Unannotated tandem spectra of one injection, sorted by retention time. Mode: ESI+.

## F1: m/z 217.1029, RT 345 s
102.998 | 58%; 128.922 | 57%; 149.012 | 58%; 149.052 | 89%; 151.936 | 66%; 151.978 | 51%; 173.932 | 64%; 175.002 | 64%; 194.981 | 100%; 195.009 | 57%

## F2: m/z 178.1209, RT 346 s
98.977 | 11%; 105.068 | 9%; 131.002 | 7%; 146.994 | 8%; 150.102 | 9%; 154.066 | 8%; 157.987 | 7%; 161.070 | 8%; 167.042 | 13%; 178.123 | 100%

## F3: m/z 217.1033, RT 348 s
77.005 | 7%; 86.100 | 14%; 113.026 | 8%; 114.949 | 8%; 128.983 | 9%; 142.953 | 9%; 148.004 | 8%; 174.985 | 10%; 176.978 | 8%; 217.101 | 100%

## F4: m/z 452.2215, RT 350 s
86.099 | 9%; 88.037 | 8%; 104.052 | 20%; 120.079 | 100%; 191.022 | 7%; 234.034 | 7%; 279.169 | 45%; 280.173 | 13%; 321.118 | 7%; 450.212 | 9%

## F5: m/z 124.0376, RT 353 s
80.048 | 7%; 83.059 | 3%; 113.961 | 7%; 124.037 | 100%

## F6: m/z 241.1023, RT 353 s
116.983 | 11%; 139.997 | 7%; 140.998 | 8%; 158.003 | 13%; 177.006 | 16%; 195.017 | 13%; 208.144 | 8%; 222.032 | 7%; 236.986 | 7%; 241.102 | 100%

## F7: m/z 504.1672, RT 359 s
84.044 | 13%; 106.982 | 10%; 130.051 | 22%; 173.093 | 12%; 199.070 | 12%; 210.011 | 10%; 211.023 | 12%; 339.055 | 42%; 340.063 | 36%; 504.171 | 100%

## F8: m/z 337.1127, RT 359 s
79.054 | 14%; 121.096 | 12%; 128.990 | 13%; 148.087 | 11%; 170.117 | 14%; 191.114 | 11%; 239.899 | 11%; 247.088 | 12%; 295.060 | 14%; 337.112 | 100%

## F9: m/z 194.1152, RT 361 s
125.961 | 8%; 127.004 | 9%; 130.997 | 8%; 135.045 | 15%; 136.045 | 20%; 153.012 | 13%; 155.045 | 11%; 176.071 | 11%; 181.035 | 12%; 194.116 | 100%

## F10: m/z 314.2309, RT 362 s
134.110 | 10%; 149.048 | 10%; 210.091 | 12%; 227.078 | 11%; 240.078 | 10%; 258.893 | 12%; 270.088 | 10%; 297.122 | 16%; 306.093 | 10%; 314.233 | 100%

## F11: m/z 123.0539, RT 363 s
81.039 | 4%; 99.949 | 2%; 109.944 | 3%; 112.991 | 4%; 113.963 | 10%; 116.003 | 3%; 123.054 | 100%

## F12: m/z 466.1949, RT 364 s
172.098 | 11%; 184.060 | 8%; 217.091 | 11%; 304.125 | 8%; 332.134 | 9%; 343.124 | 10%; 344.140 | 9%; 406.184 | 18%; 462.203 | 11%; 466.196 | 100%

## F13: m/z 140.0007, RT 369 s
98.973 | 100%; 100.031 | 10%; 116.984 | 27%; 119.015 | 6%; 139.997 | 5%

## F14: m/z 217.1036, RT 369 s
80.947 | 9%; 116.004 | 12%; 139.998 | 15%; 158.989 | 11%; 164.057 | 9%; 192.958 | 11%; 196.004 | 11%; 204.974 | 10%; 213.034 | 10%; 217.106 | 100%

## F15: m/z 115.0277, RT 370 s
74.938 | 29%; 90.947 | 31%; 100.942 | 100%

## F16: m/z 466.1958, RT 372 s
98.972 | 15%; 211.085 | 16%; 241.133 | 19%; 271.196 | 16%; 291.115 | 19%; 343.128 | 14%; 393.165 | 17%; 406.174 | 33%; 457.185 | 15%; 466.198 | 100%

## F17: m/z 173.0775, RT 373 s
78.999 | 11%; 90.947 | 12%; 104.007 | 10%; 118.999 | 10%; 131.926 | 21%; 132.958 | 14%; 136.929 | 11%; 150.013 | 18%; 170.069 | 14%; 173.079 | 100%

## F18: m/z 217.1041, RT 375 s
133.927 | 11%; 139.085 | 8%; 143.023 | 12%; 146.993 | 11%; 158.014 | 13%; 169.134 | 9%; 177.003 | 8%; 190.062 | 10%; 205.092 | 12%; 217.104 | 100%

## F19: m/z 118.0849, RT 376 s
87.041 | 5%; 105.853 | 4%; 118.085 | 100%

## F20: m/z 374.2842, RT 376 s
85.026 | 17%; 109.099 | 15%; 119.088 | 17%; 144.100 | 13%; 172.122 | 15%; 195.175 | 15%; 297.203 | 11%; 333.316 | 14%; 355.263 | 45%; 374.289 | 100%

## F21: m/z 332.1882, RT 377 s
97.063 | 9%; 132.008 | 7%; 137.097 | 8%; 151.062 | 9%; 154.120 | 10%; 212.112 | 11%; 230.122 | 10%; 258.120 | 14%; 315.250 | 6%; 332.187 | 100%

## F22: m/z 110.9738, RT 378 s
77.997 | 17%; 82.997 | 9%; 87.004 | 100%; 88.005 | 8%; 97.010 | 17%; 100.010 | 9%; 108.916 | 4%; 110.972 | 5%

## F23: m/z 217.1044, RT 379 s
132.977 | 7%; 140.996 | 7%; 155.971 | 16%; 158.015 | 9%; 158.156 | 12%; 160.989 | 5%; 174.949 | 6%; 192.998 | 18%; 199.041 | 7%; 217.103 | 100%

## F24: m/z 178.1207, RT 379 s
98.978 | 6%; 116.988 | 10%; 119.049 | 20%; 130.996 | 16%; 134.997 | 8%; 144.021 | 9%; 144.078 | 4%; 168.996 | 5%; 178.120 | 100%

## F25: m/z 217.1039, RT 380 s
132.959 | 15%; 134.967 | 14%; 140.984 | 14%; 157.005 | 14%; 158.161 | 16%; 176.003 | 16%; 193.025 | 18%; 204.065 | 15%; 210.987 | 15%; 217.105 | 100%

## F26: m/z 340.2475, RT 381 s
89.058 | 11%; 144.100 | 11%; 177.127 | 11%; 261.106 | 12%; 288.947 | 12%; 297.097 | 11%; 303.794 | 12%; 329.679 | 11%; 338.142 | 12%; 340.243 | 100%

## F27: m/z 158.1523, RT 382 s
98.059 | 8%; 98.973 | 32%; 110.974 | 8%; 115.039 | 8%; 116.967 | 11%; 128.948 | 6%; 149.013 | 9%; 152.998 | 6%; 155.045 | 15%; 158.151 | 100%

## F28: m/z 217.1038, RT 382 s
91.052 | 8%; 105.033 | 12%; 107.039 | 13%; 134.879 | 14%; 176.993 | 10%; 177.808 | 12%; 201.097 | 11%; 213.053 | 10%; 213.076 | 10%; 217.104 | 100%

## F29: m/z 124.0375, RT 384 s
79.037 | 2%; 80.050 | 2%; 96.041 | 2%; 106.031 | 1%; 124.038 | 100%

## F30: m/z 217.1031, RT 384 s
81.067 | 6%; 98.977 | 6%; 139.998 | 5%; 149.012 | 7%; 173.988 | 6%; 181.030 | 6%; 184.038 | 3%; 191.022 | 7%; 202.123 | 5%; 217.105 | 100%

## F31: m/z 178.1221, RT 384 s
91.056 | 8%; 97.990 | 16%; 124.087 | 11%; 131.000 | 8%; 131.085 | 15%; 137.023 | 8%; 140.995 | 11%; 148.051 | 13%; 172.015 | 12%; 178.123 | 100%

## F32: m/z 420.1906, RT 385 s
200.092 | 8%; 242.001 | 10%; 245.228 | 8%; 253.138 | 10%; 360.168 | 8%; 361.174 | 11%; 373.119 | 9%; 390.132 | 8%; 418.209 | 14%; 420.191 | 100%

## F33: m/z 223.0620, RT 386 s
139.108 | 9%; 149.023 | 9%; 163.035 | 9%; 189.020 | 9%; 199.123 | 12%; 202.954 | 11%; 207.027 | 31%; 208.030 | 10%; 209.986 | 10%; 223.061 | 100%

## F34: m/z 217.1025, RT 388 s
95.084 | 11%; 124.999 | 10%; 157.011 | 9%; 158.012 | 19%; 170.094 | 10%; 181.058 | 23%; 184.117 | 9%; 187.116 | 14%; 192.990 | 11%; 217.105 | 100%

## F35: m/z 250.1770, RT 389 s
135.961 | 12%; 142.123 | 12%; 149.061 | 11%; 173.059 | 14%; 186.984 | 11%; 192.189 | 14%; 195.173 | 12%; 225.090 | 11%; 233.160 | 12%; 250.173 | 100%

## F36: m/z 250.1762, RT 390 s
121.096 | 11%; 143.002 | 17%; 179.006 | 11%; 189.010 | 10%; 206.985 | 13%; 225.040 | 13%; 225.890 | 10%; 242.004 | 11%; 246.154 | 13%; 250.174 | 100%

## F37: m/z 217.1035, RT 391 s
98.972 | 18%; 127.092 | 9%; 133.929 | 11%; 166.007 | 18%; 175.108 | 10%; 193.016 | 10%; 193.099 | 12%; 193.924 | 13%; 195.072 | 13%; 217.103 | 100%

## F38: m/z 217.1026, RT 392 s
98.974 | 10%; 110.959 | 7%; 134.960 | 5%; 150.011 | 5%; 163.039 | 8%; 174.960 | 6%; 186.038 | 6%; 195.020 | 6%; 207.100 | 5%; 217.103 | 100%

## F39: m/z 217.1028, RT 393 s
121.000 | 20%; 153.981 | 11%; 159.003 | 10%; 161.089 | 19%; 170.087 | 10%; 183.049 | 17%; 187.113 | 11%; 200.024 | 13%; 211.987 | 13%; 217.104 | 100%

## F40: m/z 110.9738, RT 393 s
78.998 | 29%; 82.994 | 41%; 83.995 | 27%; 87.003 | 100%; 89.002 | 57%; 96.005 | 52%; 96.048 | 27%; 98.024 | 16%; 100.016 | 31%; 102.954 | 24%

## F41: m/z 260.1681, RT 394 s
139.997 | 12%; 159.032 | 11%; 174.942 | 12%; 180.796 | 15%; 189.097 | 11%; 191.035 | 14%; 214.167 | 17%; 221.040 | 16%; 243.144 | 29%; 260.168 | 100%

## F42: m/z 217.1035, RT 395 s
80.947 | 10%; 98.975 | 14%; 114.941 | 8%; 116.984 | 6%; 133.973 | 9%; 135.055 | 9%; 157.008 | 8%; 158.996 | 11%; 193.925 | 8%; 217.103 | 100%

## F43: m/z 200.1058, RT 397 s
98.977 | 18%; 116.987 | 10%; 158.012 | 11%; 158.996 | 26%; 159.968 | 9%; 175.983 | 9%; 176.922 | 12%; 177.007 | 38%; 195.013 | 9%; 200.102 | 100%

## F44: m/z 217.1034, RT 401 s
99.041 | 17%; 132.953 | 12%; 135.120 | 9%; 151.933 | 17%; 174.981 | 20%; 175.083 | 10%; 177.009 | 9%; 184.006 | 9%; 201.137 | 10%; 217.104 | 100%

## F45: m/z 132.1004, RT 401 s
86.095 | 100%; 90.901 | 5%; 105.062 | 4%; 108.029 | 9%; 121.965 | 6%; 132.100 | 63%

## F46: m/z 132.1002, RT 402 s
80.994 | 6%; 86.095 | 100%; 87.104 | 5%; 90.053 | 7%; 90.948 | 5%; 104.005 | 6%; 113.960 | 13%; 116.970 | 5%; 121.963 | 6%; 132.100 | 86%

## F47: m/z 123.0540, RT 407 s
80.047 | 11%; 83.008 | 2%; 100.938 | 2%; 101.005 | 4%; 113.963 | 4%; 123.055 | 100%

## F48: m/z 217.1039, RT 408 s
125.095 | 11%; 129.066 | 11%; 141.027 | 12%; 173.959 | 9%; 176.026 | 13%; 177.014 | 11%; 193.084 | 11%; 193.971 | 13%; 200.140 | 9%; 217.103 | 100%

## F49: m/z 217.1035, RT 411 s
128.021 | 9%; 135.076 | 13%; 136.061 | 10%; 139.074 | 10%; 150.980 | 11%; 159.001 | 14%; 173.974 | 9%; 176.977 | 8%; 177.957 | 8%; 217.107 | 100%

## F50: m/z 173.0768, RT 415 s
90.946 | 14%; 114.960 | 12%; 125.040 | 13%; 126.014 | 14%; 131.928 | 14%; 131.951 | 13%; 143.081 | 13%; 148.999 | 14%; 156.060 | 15%; 173.076 | 100%

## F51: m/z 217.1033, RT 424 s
93.069 | 8%; 119.988 | 9%; 135.925 | 8%; 136.008 | 7%; 140.997 | 8%; 149.073 | 10%; 158.007 | 10%; 186.074 | 10%; 214.127 | 10%; 217.103 | 100%

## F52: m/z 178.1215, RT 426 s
84.958 | 10%; 104.050 | 7%; 116.977 | 6%; 119.046 | 24%; 120.048 | 12%; 135.927 | 9%; 159.080 | 7%; 168.008 | 9%; 178.119 | 100%

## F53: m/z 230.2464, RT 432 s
114.951 | 5%; 115.962 | 8%; 117.073 | 5%; 130.999 | 9%; 134.890 | 6%; 136.932 | 5%; 188.018 | 6%; 200.130 | 7%; 212.236 | 6%; 230.246 | 100%

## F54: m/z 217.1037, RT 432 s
107.031 | 10%; 128.987 | 10%; 134.964 | 10%; 139.995 | 14%; 143.959 | 10%; 174.994 | 18%; 176.969 | 12%; 177.014 | 23%; 206.050 | 10%; 217.102 | 100%

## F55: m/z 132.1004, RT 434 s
86.096 | 100%; 87.100 | 9%; 113.961 | 6%; 121.961 | 5%; 129.029 | 12%; 132.100 | 64%

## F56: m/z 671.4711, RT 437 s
129.101 | 47%; 132.095 | 4%; 169.096 | 4%; 186.122 | 27%; 281.911 | 4%; 435.321 | 4%; 453.334 | 10%; 549.416 | 5%; 566.425 | 10%; 671.469 | 100%

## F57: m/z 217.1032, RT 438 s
100.987 | 12%; 107.070 | 9%; 119.085 | 8%; 124.951 | 10%; 135.925 | 7%; 151.979 | 9%; 158.007 | 10%; 172.983 | 10%; 176.978 | 8%; 217.103 | 100%

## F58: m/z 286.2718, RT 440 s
118.086 | 16%; 135.013 | 13%; 187.091 | 12%; 207.085 | 15%; 212.954 | 12%; 224.900 | 17%; 227.189 | 15%; 268.267 | 85%; 269.257 | 15%; 286.269 | 100%

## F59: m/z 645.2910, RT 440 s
386.185 | 53%; 387.192 | 18%; 416.194 | 41%; 417.197 | 18%; 434.192 | 17%; 479.193 | 22%; 480.212 | 33%; 581.237 | 100%; 582.242 | 28%; 599.247 | 60%

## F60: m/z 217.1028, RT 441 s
115.054 | 9%; 133.931 | 13%; 144.956 | 8%; 152.045 | 10%; 174.969 | 10%; 189.125 | 8%; 189.972 | 11%; 194.954 | 8%; 210.985 | 13%; 217.104 | 100%

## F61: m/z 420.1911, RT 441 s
345.142 | 22%; 360.174 | 33%; 376.161 | 11%; 377.172 | 11%; 402.179 | 24%; 404.156 | 12%; 405.175 | 33%; 406.169 | 12%; 418.226 | 21%; 420.191 | 100%

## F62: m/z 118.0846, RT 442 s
116.973 | 8%; 117.070 | 5%; 117.959 | 5%; 118.048 | 11%; 118.085 | 100%

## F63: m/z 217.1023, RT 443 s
133.926 | 12%; 133.955 | 7%; 151.932 | 9%; 173.032 | 9%; 173.977 | 8%; 174.085 | 8%; 174.992 | 7%; 192.990 | 8%; 193.106 | 11%; 217.103 | 100%

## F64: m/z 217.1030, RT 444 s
133.964 | 12%; 138.999 | 13%; 150.969 | 12%; 158.010 | 12%; 159.000 | 18%; 159.048 | 10%; 172.940 | 10%; 194.028 | 18%; 201.110 | 12%; 217.107 | 100%

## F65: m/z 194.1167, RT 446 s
95.045 | 19%; 115.999 | 10%; 123.076 | 13%; 131.001 | 10%; 135.041 | 12%; 136.052 | 13%; 167.059 | 12%; 168.078 | 17%; 175.068 | 13%; 194.119 | 100%

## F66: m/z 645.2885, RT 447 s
343.129 | 29%; 462.199 | 100%; 463.199 | 29%; 476.181 | 19%; 478.197 | 21%; 480.205 | 36%; 581.238 | 57%; 582.251 | 31%; 599.254 | 70%; 600.263 | 16%

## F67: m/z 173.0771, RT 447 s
103.941 | 6%; 131.925 | 7%; 133.927 | 12%; 149.941 | 21%; 150.018 | 18%; 151.004 | 8%; 155.974 | 12%; 159.134 | 6%; 160.971 | 5%; 173.077 | 100%

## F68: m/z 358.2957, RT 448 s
85.026 | 40%; 173.012 | 6%; 207.030 | 6%; 225.181 | 4%; 251.942 | 5%; 270.991 | 4%; 299.216 | 5%; 300.227 | 5%; 349.120 | 7%; 358.296 | 100%

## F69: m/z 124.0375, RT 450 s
78.031 | 2%; 79.053 | 2%; 114.963 | 2%; 122.027 | 1%; 124.038 | 100%

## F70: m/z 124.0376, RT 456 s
78.032 | 1%; 80.046 | 5%; 98.941 | 2%; 99.949 | 3%; 113.960 | 2%; 118.040 | 1%; 124.038 | 100%

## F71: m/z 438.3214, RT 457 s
85.098 | 5%; 95.083 | 6%; 109.096 | 7%; 155.130 | 5%; 157.099 | 5%; 179.970 | 5%; 235.107 | 5%; 264.269 | 7%; 436.305 | 5%; 438.317 | 100%

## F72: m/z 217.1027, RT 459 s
133.928 | 18%; 134.876 | 9%; 149.091 | 10%; 161.984 | 8%; 174.976 | 8%; 194.980 | 9%; 201.072 | 10%; 206.069 | 10%; 208.120 | 8%; 217.106 | 100%

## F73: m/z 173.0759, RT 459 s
115.081 | 13%; 121.057 | 16%; 126.971 | 12%; 131.972 | 14%; 133.932 | 10%; 148.099 | 14%; 149.008 | 8%; 149.968 | 13%; 150.007 | 11%; 173.076 | 100%

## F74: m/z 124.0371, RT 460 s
99.950 | 1%; 100.024 | 2%; 106.025 | 1%; 107.059 | 2%; 113.965 | 3%; 114.022 | 2%; 115.966 | 4%; 117.953 | 2%; 122.019 | 3%; 124.038 | 100%

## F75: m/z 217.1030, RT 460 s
98.970 | 6%; 150.958 | 6%; 165.014 | 7%; 169.946 | 7%; 174.946 | 6%; 176.057 | 10%; 190.114 | 6%; 192.998 | 8%; 205.984 | 7%; 217.102 | 100%

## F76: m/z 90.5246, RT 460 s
77.998 | 43%; 78.989 | 16%; 82.997 | 17%; 87.004 | 100%; 87.071 | 14%; 88.003 | 26%; 88.023 | 13%

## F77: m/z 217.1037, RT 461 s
117.070 | 6%; 133.929 | 7%; 143.046 | 6%; 151.020 | 8%; 158.000 | 9%; 174.956 | 10%; 177.130 | 10%; 193.020 | 6%; 199.104 | 8%; 217.103 | 100%

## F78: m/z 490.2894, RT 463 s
104.104 | 52%; 107.084 | 23%; 146.980 | 44%; 147.083 | 21%; 159.053 | 17%; 184.071 | 47%; 185.077 | 18%; 400.453 | 19%; 416.721 | 20%; 431.215 | 100%

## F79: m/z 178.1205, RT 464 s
91.054 | 7%; 131.031 | 10%; 133.100 | 7%; 136.965 | 10%; 152.060 | 5%; 155.927 | 10%; 178.121 | 100%

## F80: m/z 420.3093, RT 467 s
85.025 | 16%; 107.083 | 13%; 144.101 | 17%; 177.086 | 13%; 287.011 | 14%; 371.263 | 14%; 380.268 | 14%; 389.800 | 11%; 418.299 | 12%; 420.305 | 100%

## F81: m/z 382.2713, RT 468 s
227.018 | 17%; 248.957 | 21%; 253.092 | 16%; 257.172 | 16%; 264.263 | 27%; 266.282 | 100%; 284.292 | 81%; 285.299 | 44%; 332.833 | 17%; 380.220 | 17%

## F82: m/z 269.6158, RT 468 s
136.930 | 97%; 154.940 | 100%; 161.185 | 41%; 173.057 | 41%; 192.959 | 53%; 221.934 | 36%; 228.977 | 37%; 232.041 | 37%; 236.084 | 64%; 237.069 | 35%

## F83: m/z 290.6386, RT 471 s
104.106 | 35%; 117.067 | 27%; 162.944 | 60%; 166.059 | 54%; 166.093 | 25%; 167.040 | 32%; 180.960 | 32%; 184.071 | 100%; 210.966 | 67%; 234.024 | 26%

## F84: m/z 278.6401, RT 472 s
104.107 | 65%; 109.095 | 59%; 112.991 | 61%; 158.033 | 65%; 194.971 | 69%; 200.088 | 100%; 248.919 | 100%; 251.954 | 69%; 270.123 | 78%; 276.958 | 63%

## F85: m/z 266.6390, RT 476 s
118.916 | 41%; 136.931 | 82%; 154.939 | 37%; 162.943 | 75%; 184.053 | 37%; 184.075 | 100%; 220.226 | 49%; 228.980 | 44%; 236.989 | 41%; 240.103 | 60%

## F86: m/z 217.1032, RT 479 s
97.022 | 7%; 116.997 | 6%; 133.925 | 14%; 133.959 | 13%; 141.035 | 8%; 153.931 | 6%; 166.095 | 8%; 173.098 | 7%; 175.008 | 7%; 217.104 | 100%

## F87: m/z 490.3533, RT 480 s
85.026 | 7%; 104.106 | 27%; 124.997 | 6%; 145.047 | 4%; 184.072 | 100%; 311.257 | 5%; 406.181 | 4%; 465.183 | 4%; 476.312 | 8%; 490.352 | 96%

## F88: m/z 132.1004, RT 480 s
86.095 | 100%; 87.100 | 5%; 91.903 | 7%; 100.018 | 4%; 111.024 | 11%; 132.098 | 63%

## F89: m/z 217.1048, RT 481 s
120.014 | 72%; 120.083 | 52%; 133.975 | 65%; 143.060 | 65%; 163.065 | 80%; 191.970 | 55%; 193.001 | 100%; 193.864 | 52%; 194.987 | 62%; 201.999 | 70%

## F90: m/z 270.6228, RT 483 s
118.921 | 30%; 136.930 | 100%; 154.079 | 9%; 154.938 | 30%; 166.029 | 11%; 172.953 | 17%; 192.955 | 34%; 210.969 | 28%; 213.068 | 10%; 228.978 | 26%

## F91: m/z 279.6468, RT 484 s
104.104 | 35%; 118.920 | 38%; 125.000 | 47%; 136.929 | 39%; 154.943 | 33%; 162.951 | 26%; 180.958 | 27%; 181.027 | 26%; 184.073 | 100%; 240.095 | 83%

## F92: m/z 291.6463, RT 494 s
88.038 | 40%; 104.104 | 51%; 112.991 | 33%; 118.920 | 46%; 124.998 | 32%; 136.930 | 39%; 162.944 | 35%; 184.074 | 100%; 192.954 | 41%; 228.979 | 45%

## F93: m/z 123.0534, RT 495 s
80.047 | 3%; 96.041 | 2%; 102.037 | 2%; 107.061 | 2%; 114.965 | 3%; 123.053 | 100%

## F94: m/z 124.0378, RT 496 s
74.940 | 1%; 78.034 | 3%; 80.049 | 5%; 83.060 | 3%; 96.041 | 2%; 99.942 | 2%; 106.025 | 2%; 113.960 | 2%; 115.961 | 4%; 124.037 | 100%

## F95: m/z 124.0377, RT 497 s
78.032 | 3%; 80.049 | 4%; 81.052 | 2%; 115.961 | 2%; 121.013 | 2%; 124.038 | 100%

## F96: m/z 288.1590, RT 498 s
86.095 | 16%; 125.000 | 30%; 136.929 | 19%; 149.042 | 12%; 162.945 | 29%; 184.072 | 95%; 240.100 | 92%; 268.048 | 12%; 268.147 | 81%; 277.155 | 100%

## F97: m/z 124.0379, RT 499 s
78.029 | 3%; 80.046 | 5%; 100.037 | 4%; 113.964 | 2%; 124.039 | 100%

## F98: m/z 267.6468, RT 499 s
86.094 | 27%; 104.110 | 20%; 124.998 | 22%; 139.033 | 19%; 162.944 | 29%; 184.071 | 100%; 187.991 | 19%; 209.069 | 19%; 212.154 | 35%; 240.100 | 94%

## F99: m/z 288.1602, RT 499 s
95.951 | 23%; 98.988 | 22%; 113.065 | 17%; 184.071 | 65%; 240.098 | 61%; 268.146 | 45%; 270.218 | 15%; 277.155 | 100%; 286.150 | 20%; 286.301 | 21%

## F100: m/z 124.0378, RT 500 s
78.033 | 6%; 80.048 | 4%; 84.043 | 3%; 95.052 | 2%; 100.003 | 3%; 113.962 | 2%; 115.941 | 2%; 124.038 | 100%

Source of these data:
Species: Mus musculus
MS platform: maXis
Dataset: CalTech murine model autism study
